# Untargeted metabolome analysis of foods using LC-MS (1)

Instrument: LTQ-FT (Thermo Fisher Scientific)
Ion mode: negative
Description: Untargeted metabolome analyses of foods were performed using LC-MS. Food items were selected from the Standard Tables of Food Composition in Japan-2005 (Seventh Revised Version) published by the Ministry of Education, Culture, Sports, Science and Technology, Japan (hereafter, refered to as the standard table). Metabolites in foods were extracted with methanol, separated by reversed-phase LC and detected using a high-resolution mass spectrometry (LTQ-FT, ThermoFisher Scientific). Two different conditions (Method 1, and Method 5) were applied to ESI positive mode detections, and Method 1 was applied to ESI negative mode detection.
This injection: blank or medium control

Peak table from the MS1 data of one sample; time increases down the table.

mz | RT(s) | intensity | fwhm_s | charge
446.242 | 6013 | 1.1e3 | 14 | -
517.225 | 6013 | 8.8e2 | 38 | -
673.419 | 6013 | 8.5e2 | 19 | -
449.382 | 6013 | 7.9e2 | 24 | -
515.866 | 6013 | 7.1e2 | 14 | -
499.223 | 6013 | 7.1e2 | 39 | -
521.279 | 6013 | 7.1e2 | 23 | -
1365.980 | 6013 | 6.3e2 | 21 | -
475.233 | 6016 | 1.7e3 | 75 | -
286.247 | 6016 | 1.6e3 | 40 | -
430.974 | 6016 | 1.3e3 | 190 | -
295.228 | 6016 | 1.2e3 | 33 | -
1118.885 | 6016 | 1.1e3 | 17 | -
733.513 | 6016 | 1.0e3 | 81 | -
426.243 | 6016 | 1.0e3 | 49 | -
559.020 | 6016 | 9.2e2 | 42 | -
742.532 | 6016 | 7.6e2 | 22 | -
800.424 | 6016 | 6.7e2 | 20 | -
794.443 | 6016 | 6.3e2 | 42 | -
461.277 | 6016 | 5.8e2 | 20 | -
394.590 | 6019 | 1.6e3 | 20 | -
518.342 | 6019 | 1.4e3 | 35 | -
837.221 | 6019 | 1.4e3 | 36 | -
507.204 | 6019 | 1.3e3 | 126 | -
558.587 | 6019 | 1.1e3 | 46 | -
518.218 | 6019 | 1.1e3 | 28 | -
670.717 | 6019 | 1.0e3 | 41 | -
669.533 | 6019 | 8.3e2 | 36 | -
479.747 | 6019 | 8.1e2 | 25 | -
407.260 | 6019 | 7.2e2 | 19 | -
616.849 | 6019 | 7.2e2 | 47 | -
520.465 | 6021 | 1.9e3 | 38 | 2
285.029 | 6021 | 1.8e3 | 40 | -
532.131 | 6021 | 1.7e3 | 107 | -
519.714 | 6021 | 1.6e3 | 38 | -
647.111 | 6021 | 1.3e3 | 11 | -
747.872 | 6021 | 1.3e3 | 24 | -
611.956 | 6021 | 1.2e3 | 35 | -
782.455 | 6021 | 1.2e3 | 73 | -
450.789 | 6021 | 1.1e3 | 46 | -
521.202 | 6021 | 1.1e3 | 29 | -
507.223 | 6021 | 1.0e3 | 21 | -
337.133 | 6021 | 9.4e2 | 62 | -
446.225 | 6021 | 9.1e2 | 19 | -
355.195 | 6021 | 8.9e2 | 24 | -
329.252 | 6021 | 8.9e2 | 55 | -
1165.992 | 6021 | 8.7e2 | 36 | -
440.188 | 6021 | 8.6e2 | 32 | -
564.131 | 6021 | 8.2e2 | 42 | -
341.252 | 6021 | 8.2e2 | 25 | -
439.274 | 6021 | 7.9e2 | 16 | -
675.333 | 6021 | 7.4e2 | 19 | -
559.455 | 6021 | 7.1e2 | 16 | -
502.201 | 6024 | 1.7e3 | 40 | -
368.284 | 6024 | 1.3e3 | 46 | -
471.183 | 6024 | 1.2e3 | 53 | -
963.542 | 6024 | 9.4e2 | 28 | -
691.429 | 6024 | 8.7e2 | 11 | -
708.519 | 6024 | 8.5e2 | 19 | -
705.409 | 6024 | 6.6e2 | 21 | -
545.211 | 6027 | 1.5e3 | 35 | -
298.157 | 6027 | 1.3e3 | 58 | -
477.231 | 6027 | 1.1e3 | 40 | -
563.248 | 6027 | 1.1e3 | 32 | -
317.216 | 6027 | 1.0e3 | 235 | -
706.503 | 6027 | 8.6e2 | 42 | -
779.537 | 6027 | 7.2e2 | 13 | -
272.231 | 6027 | 6.8e2 | 16 | -
311.223 | 6029 | 1.8e3 | 92 | -
1034.847 | 6029 | 1.6e3 | 59 | -
476.217 | 6029 | 1.6e3 | 48 | -
544.967 | 6029 | 1.5e3 | 158 | -
661.509 | 6029 | 1.4e3 | 37 | -
1265.990 | 6029 | 1.4e3 | 60 | -
733.440 | 6029 | 1.3e3 | 27 | -
480.708 | 6029 | 1.2e3 | 35 | -
533.274 | 6029 | 1.2e3 | 37 | -
1109.729 | 6029 | 1.2e3 | 43 | -
502.180 | 6029 | 1.2e3 | 32 | -
385.206 | 6029 | 1.1e3 | 27 | -
489.211 | 6029 | 1.1e3 | 40 | -
565.608 | 6029 | 1.1e3 | 46 | -
484.223 | 6029 | 9.6e2 | 19 | -
773.520 | 6029 | 9.4e2 | 61 | -
817.443 | 6029 | 8.3e2 | 21 | -
515.264 | 6029 | 8.3e2 | 43 | -
1104.817 | 6032 | 2.0e3 | 32 | -
456.264 | 6032 | 1.9e3 | 53 | -
517.969 | 6032 | 1.7e3 | 38 | -
459.201 | 6032 | 1.6e3 | 123 | -
340.240 | 6032 | 1.5e3 | 36 | -
453.253 | 6032 | 1.4e3 | 40 | -
279.164 | 6032 | 1.2e3 | 107 | -
303.200 | 6032 | 1.2e3 | 204 | -
563.542 | 6032 | 1.0e3 | 44 | -
755.498 | 6032 | 8.4e2 | 29 | -
786.463 | 6032 | 7.4e2 | 35 | -
470.217 | 6032 | 7.1e2 | 11 | -
783.455 | 6032 | 7.1e2 | 35 | -
797.478 | 6032 | 6.8e2 | 40 | -
719.424 | 6035 | 1.8e3 | 56 | -
523.218 | 6035 | 1.7e3 | 45 | -
750.992 | 6035 | 1.3e3 | 132 | -
518.591 | 6035 | 1.2e3 | 38 | -
1144.933 | 6035 | 1.1e3 | 70 | -
438.253 | 6035 | 1.1e3 | 80 | -
435.225 | 6035 | 1.0e3 | 82 | -
422.797 | 6035 | 9.4e2 | 40 | -
481.996 | 6035 | 9.3e2 | 32 | -
676.601 | 6035 | 9.1e2 | 32 | -
798.430 | 6035 | 8.2e2 | 46 | -
363.221 | 6035 | 7.9e2 | 47 | -
557.334 | 6035 | 7.5e2 | 27 | -
482.318 | 6035 | 7.5e2 | 21 | -
693.498 | 6035 | 6.5e2 | 29 | -
502.191 | 6037 | 1.9e3 | 65 | -
343.231 | 6037 | 1.8e3 | 84 | -
492.127 | 6037 | 1.4e3 | 70 | -
518.715 | 6037 | 1.3e3 | 38 | -
493.225 | 6037 | 1.2e3 | 56 | -
643.320 | 6037 | 1.1e3 | 47 | -
687.434 | 6037 | 1.1e3 | 155 | -
844.092 | 6037 | 1.1e3 | 41 | -
368.277 | 6037 | 1.1e3 | 72 | -
422.267 | 6037 | 1.1e3 | 56 | -
574.323 | 6037 | 1.0e3 | 43 | -
788.456 | 6037 | 1.0e3 | 59 | -
516.853 | 6037 | 9.6e2 | 41 | -
399.216 | 6037 | 9.1e2 | 40 | -
461.313 | 6037 | 8.8e2 | 44 | -
767.499 | 6037 | 7.4e2 | 13 | -
811.488 | 6037 | 7.4e2 | 32 | -
477.211 | 6040 | 2.0e3 | 70 | -
1104.801 | 6040 | 1.8e3 | 27 | -
340.204 | 6040 | 1.8e3 | 68 | -
1194.930 | 6040 | 1.7e3 | 120 | -
421.227 | 6040 | 1.4e3 | 136 | -
705.445 | 6040 | 1.3e3 | 161 | -
534.128 | 6040 | 1.3e3 | 79 | -
490.131 | 6040 | 1.1e3 | 51 | -
800.538 | 6040 | 1.1e3 | 38 | -
517.472 | 6040 | 9.7e2 | 44 | -
651.301 | 6040 | 9.6e2 | 83 | -
377.201 | 6040 | 9.4e2 | 70 | -
715.501 | 6040 | 8.9e2 | 50 | -
1035.845 | 6040 | 8.5e2 | 48 | -
359.208 | 6040 | 8.4e2 | 21 | -
481.245 | 6040 | 7.8e2 | 52 | -
818.436 | 6040 | 7.6e2 | 29 | -
450.224 | 6040 | 7.1e2 | 19 | -
375.258 | 6043 | 1.9e3 | 139 | -
503.264 | 6043 | 1.5e3 | 75 | -
548.195 | 6043 | 1.5e3 | 89 | -
427.211 | 6043 | 1.3e3 | 75 | -
379.245 | 6043 | 1.1e3 | 72 | -
787.498 | 6043 | 1.0e3 | 37 | -
687.543 | 6043 | 8.5e2 | 40 | -
435.206 | 6043 | 6.9e2 | 21 | -
470.243 | 6045 | 1.9e3 | 43 | -
1033.844 | 6045 | 1.7e3 | 70 | -
571.350 | 6045 | 1.7e3 | 21 | -
421.245 | 6045 | 1.6e3 | 54 | -
514.242 | 6045 | 1.4e3 | 35 | -
225.062 | 6045 | 1.2e3 | 112 | -
481.230 | 6045 | 1.0e3 | 40 | -
752.563 | 6045 | 8.9e2 | 13 | -
341.252 | 6045 | 8.5e2 | 19 | -
269.176 | 6045 | 8.1e2 | 38 | -
397.250 | 6045 | 6.8e2 | 24 | -
329.234 | 6048 | 1.5e3 | 92 | -
367.195 | 6048 | 1.0e3 | 65 | -
355.195 | 6048 | 9.0e2 | 19 | -
576.326 | 6048 | 9.0e2 | 30 | -
391.198 | 6048 | 8.1e2 | 16 | -
457.318 | 6048 | 7.8e2 | 37 | -
459.220 | 6048 | 7.2e2 | 40 | -
766.560 | 6048 | 7.2e2 | 27 | -
780.539 | 6048 | 6.5e2 | 24 | -
816.440 | 6051 | 1.4e3 | 92 | -
719.460 | 6051 | 1.1e3 | 67 | -
424.274 | 6051 | 1.0e3 | 27 | -
747.493 | 6051 | 9.0e2 | 62 | -
281.070 | 6051 | 8.7e2 | 70 | -
385.206 | 6053 | 1.1e3 | 88 | -
251.072 | 6053 | 1.1e3 | 88 | -
598.316 | 6053 | 8.8e2 | 43 | -
789.446 | 6053 | 8.6e2 | 83 | -
1365.985 | 6053 | 7.8e2 | 29 | -
645.550 | 6053 | 7.3e2 | 16 | -
273.207 | 6053 | 6.8e2 | 32 | -
394.575 | 6056 | 1.8e3 | 32 | -
757.524 | 6056 | 1.2e3 | 35 | -
797.511 | 6056 | 1.2e3 | 206 | -
315.251 | 6056 | 1.1e3 | 83 | -
694.539 | 6056 | 8.2e2 | 16 | -
701.413 | 6056 | 7.5e2 | 27 | -
507.223 | 6056 | 6.9e2 | 27 | -
756.529 | 6056 | 6.7e2 | 22 | -
819.441 | 6056 | 6.2e2 | 22 | -
765.540 | 6059 | 1.6e3 | 54 | -
780.463 | 6059 | 1.3e3 | 81 | -
1118.882 | 6059 | 1.2e3 | 182 | -
505.207 | 6059 | 1.2e3 | 61 | -
440.188 | 6059 | 9.3e2 | 54 | -
313.165 | 6059 | 8.4e2 | 54 | -
801.529 | 6059 | 7.3e2 | 43 | -
340.240 | 6061 | 1.8e3 | 99 | -
357.211 | 6061 | 1.4e3 | 67 | -
283.228 | 6061 | 1.2e3 | 30 | -
844.093 | 6061 | 1.1e3 | 72 | -
1109.713 | 6061 | 1.1e3 | 30 | -
450.225 | 6061 | 9.8e2 | 77 | -
691.501 | 6064 | 1.2e3 | 35 | -
285.207 | 6064 | 1.0e3 | 24 | -
345.229 | 6064 | 1.0e3 | 100 | -
431.266 | 6064 | 8.6e2 | 22 | -
471.259 | 6064 | 7.9e2 | 46 | -
163.858 | 6064 | 6.8e2 | 11 | -
361.278 | 6067 | 1.4e3 | 117 | -
487.251 | 6067 | 1.3e3 | 91 | -
419.266 | 6067 | 1.2e3 | 96 | -
341.216 | 6067 | 1.1e3 | 134 | -
527.291 | 6067 | 7.5e2 | 27 | -
502.215 | 6069 | 1.5e3 | 24 | -
645.514 | 6069 | 1.1e3 | 19 | -
733.441 | 6069 | 9.4e2 | 54 | -
752.562 | 6072 | 1.4e3 | 19 | -
239.238 | 6072 | 1.3e3 | 46 | -
719.479 | 6072 | 1.3e3 | 80 | -
550.975 | 6072 | 9.6e2 | 27 | -
658.517 | 6072 | 9.3e2 | 51 | -
341.252 | 6072 | 9.3e2 | 61 | -
705.553 | 6072 | 6.4e2 | 22 | -
502.231 | 6075 | 1.8e3 | 30 | -
299.257 | 6075 | 1.3e3 | 54 | -
676.968 | 6075 | 1.0e3 | 35 | -
761.488 | 6075 | 8.5e2 | 22 | -
715.502 | 6078 | 1.1e3 | 35 | -
461.313 | 6078 | 1.0e3 | 24 | -
455.277 | 6080 | 1.1e3 | 40 | -
957.137 | 6080 | 9.8e2 | 83 | -
344.271 | 6083 | 1.3e3 | 51 | -
358.250 | 6083 | 1.1e3 | 145 | -
811.492 | 6083 | 1.0e3 | 32 | -
354.219 | 6083 | 9.9e2 | 32 | -
779.500 | 6086 | 1.7e3 | 91 | -
705.427 | 6086 | 9.4e2 | 116 | -
289.184 | 6086 | 8.3e2 | 16 | -
708.518 | 6086 | 6.2e2 | 16 | -
502.204 | 6088 | 1.9e3 | 19 | -
673.455 | 6088 | 1.5e3 | 110 | -
475.250 | 6088 | 1.0e3 | 24 | -
747.492 | 6088 | 9.1e2 | 19 | -
298.157 | 6088 | 8.3e2 | 32 | -
456.271 | 6088 | 7.4e2 | 24 | -
453.253 | 6091 | 1.3e3 | 48 | -
460.351 | 6091 | 1.3e3 | 19 | -
720.446 | 6091 | 1.2e3 | 191 | -
481.230 | 6091 | 1.0e3 | 40 | -
380.977 | 6091 | 1.0e3 | 120 | -
439.193 | 6091 | 8.5e2 | 19 | -
267.233 | 6091 | 7.6e2 | 35 | -
670.719 | 6094 | 1.2e3 | 13 | -
837.614 | 6094 | 1.1e3 | 21 | -
715.538 | 6094 | 1.0e3 | 35 | -
367.195 | 6094 | 9.9e2 | 19 | -
465.272 | 6094 | 8.9e2 | 32 | -
733.477 | 6094 | 8.0e2 | 38 | -
279.233 | 6096 | 1.4e3 | 80 | -
637.504 | 6096 | 1.4e3 | 29 | -
435.297 | 6096 | 1.3e3 | 64 | -
449.382 | 6096 | 1.0e3 | 75 | -
516.730 | 6096 | 1.0e3 | 105 | -
739.506 | 6096 | 8.7e2 | 16 | -
236.096 | 6096 | 7.6e2 | 40 | -
471.265 | 6099 | 1.3e3 | 93 | -
541.319 | 6099 | 1.0e3 | 13 | -
703.575 | 6099 | 9.4e2 | 35 | -
734.534 | 6099 | 8.4e2 | 40 | -
347.245 | 6099 | 8.2e2 | 21 | -
460.362 | 6102 | 1.5e3 | 16 | -
586.369 | 6102 | 1.2e3 | 11 | -
368.289 | 6102 | 1.0e3 | 27 | -
709.475 | 6102 | 9.3e2 | 30 | -
363.221 | 6102 | 9.3e2 | 104 | -
315.258 | 6102 | 8.9e2 | 11 | -
720.574 | 6102 | 8.2e2 | 24 | -
782.455 | 6102 | 7.8e2 | 26 | -
653.498 | 6104 | 2.0e3 | 24 | 1
281.249 | 6104 | 1.6e3 | 115 | -
520.969 | 6104 | 1.1e3 | 134 | -
811.526 | 6104 | 9.9e2 | 78 | -
519.241 | 6104 | 9.1e2 | 32 | -
475.329 | 6104 | 8.8e2 | 34 | -
471.183 | 6104 | 7.4e2 | 21 | -
357.210 | 6104 | 7.0e2 | 26 | -
524.195 | 6104 | 6.5e2 | 16 | -
443.302 | 6107 | 1.8e3 | 40 | -
467.375 | 6107 | 1.6e3 | 90 | -
574.322 | 6107 | 1.5e3 | 51 | -
721.548 | 6107 | 1.2e3 | 24 | -
564.280 | 6107 | 1.2e3 | 260 | -
615.521 | 6107 | 1.1e3 | 61 | -
417.287 | 6107 | 1.1e3 | 13 | -
687.488 | 6107 | 1.1e3 | 26 | -
601.348 | 6107 | 1.1e3 | 34 | -
780.463 | 6107 | 9.7e2 | 29 | -
843.533 | 6107 | 8.3e2 | 24 | -
443.236 | 6107 | 7.2e2 | 29 | -
751.560 | 6110 | 1.8e3 | 53 | -
853.610 | 6110 | 1.8e3 | 35 | 1
481.303 | 6110 | 1.6e3 | 160 | -
989.828 | 6110 | 1.6e3 | 37 | 1
747.492 | 6110 | 1.4e3 | 24 | -
593.356 | 6110 | 1.2e3 | 40 | -
255.197 | 6110 | 1.1e3 | 32 | -
1090.802 | 6110 | 1.1e3 | 50 | -
351.231 | 6110 | 9.8e2 | 19 | -
368.295 | 6110 | 9.7e2 | 26 | -
787.499 | 6110 | 9.1e2 | 18 | -
791.515 | 6110 | 8.1e2 | 35 | -
775.632 | 6112 | 1.3e3 | 21 | -
719.461 | 6112 | 1.1e3 | 32 | -
563.249 | 6112 | 9.3e2 | 24 | -
493.285 | 6112 | 8.3e2 | 61 | -
515.497 | 6112 | 7.0e2 | 19 | -
1348.939 | 6115 | 2.0e3 | 91 | -
1354.014 | 6115 | 1.9e3 | 18 | -
345.229 | 6115 | 1.2e3 | 42 | -
963.543 | 6115 | 1.0e3 | 169 | -
493.303 | 6115 | 9.2e2 | 32 | -
456.272 | 6115 | 8.1e2 | 13 | -
725.471 | 6115 | 7.8e2 | 21 | -
489.210 | 6115 | 7.0e2 | 37 | -
570.199 | 6118 | 1.6e3 | 158 | -
285.207 | 6118 | 8.5e2 | 77 | -
1129.421 | 6120 | 1.5e3 | 238 | -
854.491 | 6120 | 1.5e3 | 88 | -
545.211 | 6120 | 1.1e3 | 27 | -
869.455 | 6120 | 9.6e2 | 21 | -
377.201 | 6120 | 7.4e2 | 21 | -
765.521 | 6123 | 1.9e3 | 213 | -
502.229 | 6123 | 1.9e3 | 13 | -
464.278 | 6123 | 1.5e3 | 42 | -
469.230 | 6123 | 1.4e3 | 233 | -
669.497 | 6123 | 9.2e2 | 27 | -
458.207 | 6123 | 8.2e2 | 27 | -
521.262 | 6123 | 7.3e2 | 19 | -
748.532 | 6123 | 7.3e2 | 32 | -
920.737 | 6125 | 1.9e3 | 11 | -
426.244 | 6125 | 1.6e3 | 82 | -
359.263 | 6125 | 1.2e3 | 204 | -
704.569 | 6125 | 1.1e3 | 59 | -
368.301 | 6125 | 9.9e2 | 13 | -
689.576 | 6128 | 1.3e3 | 106 | -
584.358 | 6128 | 1.2e3 | 29 | -
409.270 | 6128 | 1.1e3 | 43 | -
702.564 | 6128 | 1.1e3 | 16 | -
462.239 | 6128 | 8.8e2 | 24 | -
527.292 | 6131 | 1.0e3 | 16 | -
440.288 | 6131 | 9.7e2 | 83 | -
419.266 | 6131 | 9.5e2 | 13 | -
733.513 | 6131 | 9.2e2 | 24 | -
438.253 | 6131 | 8.6e2 | 29 | -
471.259 | 6131 | 8.6e2 | 27 | -
475.251 | 6131 | 8.6e2 | 24 | -
273.207 | 6131 | 8.0e2 | 19 | -
289.184 | 6131 | 7.8e2 | 45 | -
381.260 | 6131 | 7.6e2 | 29 | -
780.522 | 6133 | 1.0e3 | 108 | -
734.535 | 6133 | 1.0e3 | 24 | -
446.225 | 6133 | 1.0e3 | 48 | -
236.096 | 6133 | 9.1e2 | 29 | -
471.333 | 6133 | 8.3e2 | 24 | -
702.544 | 6133 | 7.2e2 | 16 | -
1239.285 | 6136 | 1.2e3 | 61 | -
806.516 | 6136 | 8.7e2 | 32 | -
460.358 | 6139 | 1.9e3 | 32 | -
368.287 | 6139 | 1.6e3 | 32 | -
747.474 | 6139 | 1.5e3 | 66 | -
513.303 | 6139 | 9.8e2 | 32 | -
709.477 | 6139 | 8.0e2 | 22 | -
837.484 | 6142 | 9.4e2 | 56 | -
738.512 | 6142 | 9.2e2 | 40 | -
516.851 | 6142 | 8.1e2 | 27 | -
645.478 | 6142 | 7.5e2 | 37 | -
791.495 | 6142 | 7.2e2 | 24 | -
647.493 | 6142 | 6.4e2 | 27 | -
631.499 | 6144 | 1.6e3 | 37 | -
747.511 | 6144 | 1.5e3 | 212 | -
660.533 | 6144 | 1.0e3 | 32 | -
565.610 | 6144 | 1.0e3 | 53 | -
670.713 | 6144 | 8.9e2 | 50 | -
507.205 | 6144 | 7.5e2 | 13 | -
721.513 | 6147 | 1.7e3 | 144 | -
728.472 | 6147 | 1.3e3 | 32 | -
785.512 | 6147 | 1.0e3 | 32 | -
527.076 | 6147 | 9.7e2 | 91 | -
285.244 | 6147 | 9.1e2 | 56 | -
517.471 | 6147 | 9.0e2 | 67 | -
